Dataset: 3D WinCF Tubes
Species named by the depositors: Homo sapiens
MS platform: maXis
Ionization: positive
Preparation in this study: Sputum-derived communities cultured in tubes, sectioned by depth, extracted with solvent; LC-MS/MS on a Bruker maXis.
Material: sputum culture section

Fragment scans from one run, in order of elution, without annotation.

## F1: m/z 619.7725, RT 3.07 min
- large (above 20% of base peak): 217.117 304.091
- medium (5-20%): 136.058 156.075 173.092 193.089 263.128 356.187 394.083 617.284

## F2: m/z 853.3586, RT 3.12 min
- large (above 20% of base peak): 407.193 408.195 853.357
- medium (5-20%): 341.239 404.143 409.202 429.163 530.757 638.300 688.266

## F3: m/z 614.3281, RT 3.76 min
- large (above 20% of base peak): 141.061 215.140 273.134 274.134 284.101 301.130 302.134 400.199
- medium (5-20%): 130.064 577.312

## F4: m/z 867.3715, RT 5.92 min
- large (above 20% of base peak): 453.168 454.171
- medium (5-20%): 437.190 455.167 456.168
- small (below 5%): 107.087 423.164 438.198 453.889 454.240

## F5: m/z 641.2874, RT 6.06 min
- large (above 20% of base peak): 119.083 230.135 233.071 300.112 367.148 368.154 434.181 434.676 437.193
- medium (5-20%): 302.105

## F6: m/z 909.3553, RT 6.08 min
- large (above 20% of base peak): 437.192 438.201
- medium (5-20%): 437.260 438.275 491.129 495.142 495.196 497.152 499.167 563.160

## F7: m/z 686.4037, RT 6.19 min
- large (above 20% of base peak): 270.187 272.199
- medium (5-20%): 176.068 271.197 273.205 273.866 281.989 430.164 494.991 591.505

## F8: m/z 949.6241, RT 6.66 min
- large (above 20% of base peak): 496.342 497.346
- medium (5-20%): 184.066 496.439 498.318 518.318 531.277 531.868 603.884 652.184

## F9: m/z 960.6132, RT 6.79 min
- large (above 20% of base peak): 339.290 462.298 480.308 481.311
- medium (5-20%): 104.102 340.290 420.265 463.307 482.315 525.285

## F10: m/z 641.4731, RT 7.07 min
- large (above 20% of base peak): 343.221
- medium (5-20%): 121.062 129.107 261.936 265.264 335.238 341.202 344.226 355.211 363.213

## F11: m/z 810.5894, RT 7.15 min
- large (above 20% of base peak): 184.072
- medium (5-20%): 86.095 120.957 175.091 175.839 344.200 538.287 627.520 747.482 782.597

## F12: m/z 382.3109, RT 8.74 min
- large (above 20% of base peak): 81.054 124.997 172.073 177.130 184.073 253.021 264.267 265.273 324.322 382.309
